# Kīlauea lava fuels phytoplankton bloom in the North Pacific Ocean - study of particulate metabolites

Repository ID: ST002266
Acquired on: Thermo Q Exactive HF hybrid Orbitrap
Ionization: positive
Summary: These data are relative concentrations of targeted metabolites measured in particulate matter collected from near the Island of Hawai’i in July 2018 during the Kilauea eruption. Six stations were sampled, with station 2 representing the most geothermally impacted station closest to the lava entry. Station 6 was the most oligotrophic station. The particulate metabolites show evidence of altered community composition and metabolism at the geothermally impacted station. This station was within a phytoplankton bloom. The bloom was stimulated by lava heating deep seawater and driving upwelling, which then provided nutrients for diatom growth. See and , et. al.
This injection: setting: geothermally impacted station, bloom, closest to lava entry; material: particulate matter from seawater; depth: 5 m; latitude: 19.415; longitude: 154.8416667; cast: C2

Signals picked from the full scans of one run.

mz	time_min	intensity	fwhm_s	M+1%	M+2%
102.092	10.09	6.8e4	4	-	-
111.021	10.10	4.3e5	2	-	-
188.563	10.10	1.5e5	2	-	-
144.994	10.10	4.2e4	6	-	-
141.983	10.10	4.1e4	5	-	-
385.191	10.11	5.6e4	3	-	-
291.193	10.11	7.7e4	2	-	-
215.623	10.11	5.9e4	2	-	-
155.107	10.12	3.4e5	3	11	-
223.206	10.12	2.4e5	3	17	-
251.201	10.12	2.2e5	3	18	-
123.545	10.12	1.3e5	306	-	-
387.188	10.12	4.2e4	4	-	-
102.027	10.13	8.3e4	6	-	-
349.214	10.13	8.8e4	3	20	29
277.216	10.13	4.4e4	9	-	-
212.032	10.14	8.8e4	376	-	-
255.232	10.14	5.8e4	4	-	-
103.038	10.16	9.9e4	265	-	-
102.092	10.16	6.6e4	2	-	-
131.035	10.16	4.4e4	2	-	-
304.690	10.16	4.3e4	63	-	-
109.023	10.16	5.3e5	551	-	-
199.988	10.18	6.7e5	11	-	-
102.041	10.18	8.5e4	18	-	-
342.192	10.18	4.4e4	4	-	-
111.021	10.18	4.9e5	24	-	-
102.092	10.18	7.7e4	4	-	-
183.988	10.18	4.5e4	11	-	-
222.600	10.19	6.0e4	8	-	-
258.279	10.20	1.6e5	4	15	-
156.991	10.20	1.6e5	5	-	-
111.522	10.20	4.5e4	8	-	-
124.041	10.21	1.2e5	50	-	-
366.241	10.21	7.9e4	3	-	-
122.556	10.21	5.0e4	10	-	-
311.222	10.21	5.0e4	3	-	-
325.237	10.21	1.2e5	3	25	-
349.214	10.22	7.5e4	3	-	-
331.203	10.22	7.5e4	3	-	-
307.227	10.22	5.4e4	3	-	-
293.211	10.22	6.3e4	3	-	-
156.991	10.24	1.3e5	2	-	-
259.169	10.25	7.9e4	3	-	-
102.092	10.25	6.7e4	2	-	-
169.009	10.25	5.3e4	5	-	-
122.538	10.25	4.6e4	5	-	-
147.044	10.25	1.7e5	3	-	-
125.038	10.25	1.3e5	194	-	-
123.551	10.25	9.8e4	38	-	-
165.055	10.25	9.3e4	3	-	-
219.607	10.25	5.1e4	3	-	-
240.120	10.25	5.0e4	3	-	-
221.117	10.26	3.0e5	3	16	-
203.107	10.26	5.5e4	3	-	-
144.971	10.26	5.0e4	4	-	-
199.988	10.26	6.4e5	3	-	-
268.881	10.26	5.8e4	111	-	-
301.216	10.27	5.2e4	2	-	-
111.538	10.27	4.9e4	37	-	-
103.956	10.28	2.2e5	9	-	-
102.092	10.28	6.8e4	3	-	-
95.050	10.30	1.2e5	2	-	-
399.251	10.30	1.0e5	3	-	-
144.993	10.30	4.0e4	6	-	-
197.020	10.31	6.9e4	16	-	-
222.600	10.31	6.0e4	6	-	-
307.911	10.31	1.2e5	307	-	-
222.601	10.31	5.4e4	6	-	-
188.563	10.32	1.5e5	4	16	-
327.250	10.32	4.0e4	3	-	-
199.988	10.32	6.4e5	4	-	-
261.242	10.32	6.1e4	2	-	-
322.295	10.32	5.3e4	3	-	-
305.269	10.33	5.2e4	3	-	-
156.991	10.34	1.6e5	6	-	-
163.075	10.34	7.8e4	4	-	-
387.188	10.34	4.6e4	2	-	-
385.191	10.35	8.5e4	3	-	-
102.041	10.36	8.3e4	12	-	-
169.009	10.36	5.9e4	137	-	-
122.557	10.36	4.6e4	5	-	-
102.027	10.36	9.3e4	4	-	-
122.538	10.36	5.1e4	5	-	-
144.971	10.36	4.8e4	2	-	-
94.546	10.37	2.3e5	12	-	-
312.253	10.37	6.9e4	3	-	-
301.216	10.38	1.7e5	3	28	-
95.050	10.38	1.3e5	9	-	-
309.908	10.38	1.2e5	334	-	-
129.555	10.38	7.0e4	28	-	-
188.563	10.39	1.5e5	2	-	-
103.532	10.39	5.4e4	16	-	-
103.956	10.39	2.1e5	3	-	-
293.175	10.39	1.0e5	3	-	-
271.227	10.42	1.8e5	5	18	-
215.980	10.43	2.8e5	229	-	-
188.563	10.43	1.4e5	4	-	-
181.048	10.44	1.6e5	32	-	-
123.046	10.44	2.9e5	407	-	-
102.092	10.45	7.2e4	5	-	-
249.185	10.47	2.2e5	3	16	-
183.988	10.47	4.3e4	7	-	-
188.563	10.48	1.4e5	3	-	-
102.092	10.48	7.8e4	1	-	-
111.021	10.49	4.6e5	9	-	-
103.956	10.49	2.0e5	6	-	-
242.284	10.49	2.1e5	4	20	-
111.522	10.50	5.0e4	19	-	-
321.242	10.50	3.2e5	3	20	-
235.169	10.51	5.1e5	4	16	-
102.092	10.51	7.8e4	4	-	-
102.041	10.52	6.5e4	3	-	-
103.956	10.54	2.1e5	5	-	-
156.991	10.54	1.3e5	2	-	-
316.321	10.54	1.4e5	3	29	-
188.563	10.55	1.4e5	3	-	-
199.988	10.56	6.6e5	45	-	-
317.211	10.56	4.9e4	3	-	-
327.078	10.57	4.3e5	3	18	-
326.197	10.57	8.3e4	3	-	-
222.601	10.57	5.7e4	7	-	-
146.519	10.59	4.2e4	16	-	-
147.031	10.59	4.2e5	436	-	-
174.034	10.59	7.8e4	272	-	-
131.035	10.60	4.9e4	6	-	-
321.243	10.62	2.3e5	3	22	-
94.546	10.62	2.1e5	22	-	-
316.321	10.62	1.4e5	3	21	-
102.027	10.62	7.0e4	4	-	-
144.971	10.62	4.0e4	3	-	-
299.306	10.63	4.1e4	3	-	-
122.556	10.64	4.6e4	6	-	-
156.991	10.64	1.5e5	6	-	-
278.910	10.64	1.0e5	363	-	-
141.984	10.64	4.3e4	9	-	-
102.041	10.65	7.6e4	8	-	-
111.021	10.67	4.7e5	7	-	-
105.034	10.68	8.2e4	6	-	-
163.075	10.68	5.3e5	7	13	-
343.154	10.68	2.4e5	7	25	-
365.136	10.68	1.9e5	6	20	-
156.991	10.68	1.6e5	6	-	-
360.181	10.69	1.4e5	6	25	-
102.092	10.69	7.0e4	4	-	-
388.212	10.69	6.5e4	5	-	-
215.980	10.71	2.8e5	9	-	-
277.180	10.71	7.7e4	5	-	-
188.563	10.72	1.3e5	6	-	-
111.522	10.72	5.5e4	12	-	-
102.026	10.72	5.2e4	7	-	-
190.050	10.73	7.6e4	8	-	-
279.159	10.73	2.5e5	7	18	-
102.042	10.75	6.5e4	4	-	-
475.298	10.75	7.2e4	3	26	-
102.027	10.75	7.0e4	5	-	-
111.522	10.75	4.9e4	3	-	-
324.843	10.76	8.7e4	343	-	-
122.556	10.76	4.4e4	2	-	-
336.311	10.76	4.2e4	4	-	-
111.021	10.78	4.7e5	13	-	-
188.563	10.78	1.7e5	2	-	-
275.258	10.78	6.7e4	3	-	-
156.991	10.78	1.4e5	3	-	-
95.049	10.79	1.1e5	2	-	-
102.092	10.79	7.9e4	5	-	-
123.041	10.80	7.8e5	61	-	-
188.563	10.80	1.8e5	3	-	-
95.050	10.80	1.5e5	9	-	-
222.599	10.80	5.8e4	4	-	-
102.092	10.82	8.2e4	1	-	-
102.027	10.83	7.3e4	9	-	-
102.041	10.83	7.2e4	4	-	-
144.994	10.83	4.2e4	4	-	-
102.092	10.84	7.6e4	2	-	-
109.523	10.84	1.7e5	1	-	-
124.041	10.86	9.4e4	22	-	-
215.089	10.86	9.0e4	62	-	-
209.077	10.86	9.0e4	23	-	-
222.599	10.86	6.1e4	15	-	-
129.040	10.86	5.4e4	70	-	-
156.991	10.87	1.5e5	3	-	-
102.092	10.88	8.8e4	5	-	-
111.522	10.89	6.3e4	9	-	-
102.026	10.89	5.0e4	12	-	-
172.956	10.91	5.0e5	59	4	-
188.563	10.91	1.7e5	3	-	-
102.041	10.92	8.3e4	11	-	-
122.538	10.92	5.0e4	5	-	-
143.562	10.92	4.7e4	40	-	-
144.971	10.92	4.3e4	4	-	-
131.035	10.92	4.2e4	13	-	-
183.989	10.93	4.7e4	7	-	-
232.170	10.93	4.5e4	3	-	-
337.857	10.93	4.2e4	15	-	-
156.991	10.94	1.5e5	4	-	-
228.232	10.94	5.3e4	10	-	-
141.984	10.94	4.3e4	20	-	-
222.601	10.96	5.9e4	5	-	-
397.096	10.96	4.0e4	4	-	-
91.055	10.96	6.1e5	3	8	-
358.201	10.96	2.2e5	3	22	-
335.125	10.96	2.0e5	3	22	-
205.086	10.96	2.0e5	3	12	-
188.563	10.96	1.7e5	8	-	-
156.991	10.96	1.5e5	1	-	-
194.022	10.96	7.3e4	298	-	-
343.097	10.96	5.7e4	3	-	-
319.937	10.96	5.0e4	71	-	-
121.029	10.96	4.9e4	3	-	-
190.050	10.97	2.5e5	4	10	-
95.050	10.97	1.3e5	4	-	-
438.379	10.97	5.1e4	4	-	-
394.353	10.99	7.5e4	4	-	-
131.035	10.99	4.3e4	10	-	-
355.282	11.00	5.2e4	6	-	-
350.327	11.01	6.1e4	6	-	-
519.220	11.01	6.1e4	5	-	-
554.257	11.02	5.8e4	6	-	-
340.815	11.02	5.0e4	102	-	-
325.880	11.03	9.9e4	256	-	-
181.048	11.04	1.6e5	23	-	-
156.991	11.06	1.5e5	4	-	-
330.337	11.06	1.3e5	4	23	-
102.042	11.06	6.2e4	3	-	-
168.961	11.07	7.3e4	546	-	-
183.988	11.09	4.2e4	3	-	-
95.050	11.09	1.0e5	4	-	-
102.042	11.10	6.9e4	3	-	-
202.004	11.10	6.6e4	356	-	-
122.557	11.10	4.4e4	4	-	-
103.956	11.11	2.2e5	39	-	-
222.600	11.11	5.6e4	6	-	-
224.988	11.11	4.8e4	64	-	-
122.538	11.12	4.2e4	2	-	-
111.522	11.13	5.5e4	13	-	-
199.988	11.15	5.5e5	3	6	-
102.092	11.16	7.0e4	3	-	-
97.515	11.16	4.5e4	11	-	-
131.035	11.18	4.3e4	7	-	-
209.987	11.18	2.6e5	442	-	-
222.601	11.19	5.5e4	6	-	-
102.041	11.21	8.8e4	13	-	-
102.027	11.21	7.3e4	5	-	-
195.032	11.21	5.1e4	170	-	-
156.991	11.22	1.3e5	1	-	-
108.023	11.22	7.0e4	77	-	-
122.556	11.22	5.2e4	13	-	-
144.994	11.22	4.9e4	6	-	-
323.883	11.24	1.0e5	327	-	-
299.258	11.24	6.7e4	6	-	-
209.077	11.24	6.3e4	4	-	-
124.041	11.24	9.8e4	8	-	-
102.027	11.25	6.7e4	7	-	-
102.092	11.26	9.1e4	9	-	-
141.983	11.26	4.7e4	4	-	-
199.988	11.27	5.8e5	1	-	-
188.563	11.27	1.9e5	15	-	-
95.050	11.27	1.2e5	7	-	-
156.991	11.28	1.5e5	6	-	-
126.542	11.28	4.8e4	21	-	-
105.045	11.29	9.8e4	144	-	-
209.077	11.31	7.0e4	7	-	-
222.600	11.31	5.7e4	10	-	-
131.035	11.31	4.8e4	7	-	-
143.060	11.31	2.9e5	378	-	-
94.546	11.31	2.3e5	126	-	-
141.983	11.31	4.1e4	4	-	-
188.563	11.32	1.5e5	6	-	-
452.395	11.32	7.5e4	4	-	-
122.536	11.32	4.0e4	35	-	-
156.991	11.33	1.3e5	1	-	-
102.028	11.35	8.3e4	10	-	-
413.324	11.35	4.9e4	5	-	-
408.369	11.36	1.4e5	4	26	-
391.342	11.37	6.0e4	6	-	-
141.984	11.37	4.1e4	16	-	-
369.298	11.38	5.7e4	4	-	-
214.986	11.38	6.7e4	142	-	-
111.021	11.39	4.6e5	9	-	-
364.342	11.39	7.0e4	5	-	-
124.041	11.40	9.6e4	19	-	-
311.905	11.40	4.6e4	275	-	-
188.564	11.41	1.4e5	2	-	-
215.089	11.42	8.1e4	5	-	-
131.035	11.42	4.1e4	10	-	-
156.991	11.43	1.5e5	6	-	-
188.563	11.43	1.4e5	3	-	-
403.233	11.43	4.9e4	3	-	-
144.995	11.43	4.7e4	4	-	-
103.956	11.44	2.3e5	27	-	-
125.045	11.45	4.8e4	35	-	-
156.991	11.45	1.4e5	3	-	-
188.563	11.48	1.2e5	7	-	-
222.602	11.48	4.9e4	4	-	-
122.557	11.49	4.6e4	5	-	-
313.274	11.51	7.3e4	3	-	-
246.659	11.51	1.9e5	3	26	-
331.284	11.51	1.3e5	3	19	-
226.146	11.51	1.0e5	3	45	-
415.237	11.51	6.5e4	3	-	-
111.021	11.52	4.6e5	1	-	-
215.980	11.53	3.0e5	58	9	-
103.033	11.53	1.2e5	2	-	-
156.991	11.54	1.4e5	4	-	-
111.538	11.55	5.0e4	12	-	-
303.884	11.55	4.5e4	8	-	-
466.411	11.55	4.3e4	4	-	-
102.092	11.57	7.3e4	2	-	-
222.601	11.57	4.9e4	3	-	-
199.988	11.57	5.2e5	6	6	-
111.021	11.57	4.4e5	5	-	-
102.043	11.58	4.8e4	3	-	-
197.020	11.59	7.1e4	89	-	-
188.563	11.59	1.2e5	4	-	-
156.991	11.61	1.4e5	4	-	-
111.021	11.61	4.7e5	4	-	-
122.557	11.62	4.1e4	10	-	-
111.021	11.62	4.1e5	1	-	-
111.522	11.62	4.4e4	5	-	-
156.991	11.63	1.4e5	2	-	-
342.812	11.63	6.5e4	143	-	-
102.092	11.64	8.3e4	5	-	-
324.326	11.65	6.3e4	3	-	-
199.988	11.65	5.5e5	4	-	-
326.840	11.66	1.1e5	326	-	-
131.035	11.67	4.2e4	4	-	-
124.041	11.69	9.3e4	9	-	-
111.020	11.69	4.6e5	1	-	-
172.956	11.70	4.7e5	36	-	-
181.048	11.70	1.7e5	72	-	-
102.092	11.70	9.1e4	9	-	-
256.264	11.71	2.4e5	3	17	-
199.988	11.73	4.8e5	1	6	-
448.291	11.74	4.6e4	2	-	-
188.563	11.75	1.1e5	6	-	-
156.991	11.76	1.5e5	4	-	-
477.282	11.76	9.0e4	5	-	-
481.235	11.76	5.9e4	7	-	-
111.538	11.76	4.0e4	4	-	-
524.453	11.77	5.9e4	4	32	-
459.253	11.77	4.2e4	6	-	-
251.047	11.78	6.6e4	3	-	-
103.956	11.78	2.4e5	12	-	-
441.242	11.78	1.7e5	6	22	-
102.041	11.78	5.8e4	5	-	-
507.426	11.78	4.1e4	4	-	-
102.027	11.79	6.4e4	5	-	-
98.513	11.80	3.5e5	108	-	-
476.279	11.80	3.5e5	6	-	-
201.011	11.80	5.7e4	253	-	-
504.311	11.80	4.3e4	7	-	-
111.021	11.82	6.9e5	10	-	-
131.534	11.82	4.7e5	362	-	-
132.531	11.82	2.1e5	28	-	-
181.014	11.82	1.2e5	320	-	-
215.983	11.82	9.2e4	17	-	-
111.522	11.82	7.2e4	8	-	-
141.983	11.82	5.5e4	6	-	-
112.018	11.82	2.6e5	660	-	-
156.991	11.82	1.7e5	4	-	-
131.035	11.82	5.2e4	10	-	-
122.556	11.83	4.5e4	8	-	-
109.522	11.84	2.6e5	37	-	-
492.817	11.84	7.5e4	5	-	-
227.935	11.84	5.7e4	2	-	-
512.823	11.84	5.6e4	6	-	-
494.812	11.85	2.8e5	4	-	-
212.446	11.85	4.3e4	6	-	-
536.841	11.85	4.1e4	6	-	-
125.045	11.86	4.8e4	23	-	-
224.971	11.87	4.5e4	283	-	-
111.538	11.87	4.2e4	4	-	-
156.991	11.87	1.9e5	2	-	-
111.092	11.87	1.1e5	2	-	-
541.795	11.87	8.9e4	2	-	-
358.368	11.87	6.0e4	3	-	-
144.971	11.87	4.6e4	7	-	-
132.035	11.87	4.5e4	15	-	-
183.010	11.87	4.4e4	21	-	-
122.539	11.87	4.2e4	8	-	-
123.041	11.88	6.9e5	21	-	-
490.817	11.88	6.8e4	4	-	-
535.839	11.88	3.3e5	4	-	-
228.933	11.88	2.5e5	4	-	-
170.469	11.88	1.3e5	2	-	-
531.844	11.88	9.8e4	3	-	-
508.828	11.88	9.5e4	3	-	-
533.843	11.88	5.4e4	6	-	-
536.823	11.88	5.2e4	4	-	-
527.850	11.88	5.0e4	5	-	-
302.886	11.88	4.1e4	3	-	-
199.988	11.89	6.4e5	7	-	-
111.021	11.89	5.7e5	2	-	-
303.884	11.89	1.8e5	3	-	-
190.983	11.89	9.7e4	3	-	-
171.138	11.91	3.2e5	3	12	-
124.041	11.91	8.1e4	4	-	-
131.035	11.91	4.1e4	3	-	-
420.332	11.92	8.3e5	3	25	3
